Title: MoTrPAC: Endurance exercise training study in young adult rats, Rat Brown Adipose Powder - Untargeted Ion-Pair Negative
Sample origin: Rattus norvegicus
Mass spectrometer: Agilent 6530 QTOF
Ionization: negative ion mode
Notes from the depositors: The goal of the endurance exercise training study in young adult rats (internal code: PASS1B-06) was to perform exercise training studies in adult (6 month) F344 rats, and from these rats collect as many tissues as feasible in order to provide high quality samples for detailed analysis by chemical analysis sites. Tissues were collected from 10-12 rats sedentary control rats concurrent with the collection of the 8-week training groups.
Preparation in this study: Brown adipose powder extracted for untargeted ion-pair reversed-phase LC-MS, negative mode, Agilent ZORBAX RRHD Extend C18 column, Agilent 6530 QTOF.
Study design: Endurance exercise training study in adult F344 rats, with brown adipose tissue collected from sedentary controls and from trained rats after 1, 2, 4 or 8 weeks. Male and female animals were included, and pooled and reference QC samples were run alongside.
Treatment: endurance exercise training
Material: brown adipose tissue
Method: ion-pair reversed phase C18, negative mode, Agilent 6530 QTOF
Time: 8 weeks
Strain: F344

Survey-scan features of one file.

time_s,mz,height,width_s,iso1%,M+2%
403,506.943,2.7e3,4,-,-
403,283.020,2.7e3,10,-,-
403,486.911,2.6e3,8,-,-
403,648.959,2.6e3,9,-,-
403,312.948,2.3e3,8,-,-
403,448.951,2.2e3,11,-,-
403,590.966,2.0e3,14,-,-
404,308.929,4.7e3,8,-,-
404,437.057,4.3e3,8,-,-
404,431.037,4.1e3,5,-,-
404,566.957,4.0e3,9,-,-
404,294.937,3.7e3,7,-,-
404,368.951,3.6e3,7,-,-
404,614.918,3.2e3,8,-,-
404,560.949,3.0e3,10,-,-
404,490.970,2.5e3,10,-,-
404,366.953,2.3e3,8,-,-
404,468.987,2.2e3,8,-,-
404,694.921,2.2e3,8,-,-
404,700.941,2.1e3,7,-,-
404,442.906,1.9e3,6,-,-
404,444.940,1.8e3,5,-,-
405,420.923,7.8e3,8,-,-
405,592.937,7.2e3,7,20,33
405,1022.984,6.4e3,6,25,-
405,447.005,4.8e3,8,-,-
405,768.959,4.3e3,7,-,-
405,850.971,4.3e3,7,-,-
405,844.955,4.3e3,8,-,-
405,458.965,4.3e3,7,-,-
405,178.885,3.6e3,8,-,-
405,1044.965,3.4e3,7,-,-
405,1152.939,2.5e3,7,-,-
405,538.958,2.4e3,4,-,-
405,744.966,2.4e3,4,-,-
405,786.932,2.4e3,6,-,-
405,426.967,2.4e3,7,-,-
405,518.900,2.1e3,6,-,-
405,790.944,2.0e3,9,-,-
406,634.992,7.7e3,7,-,-
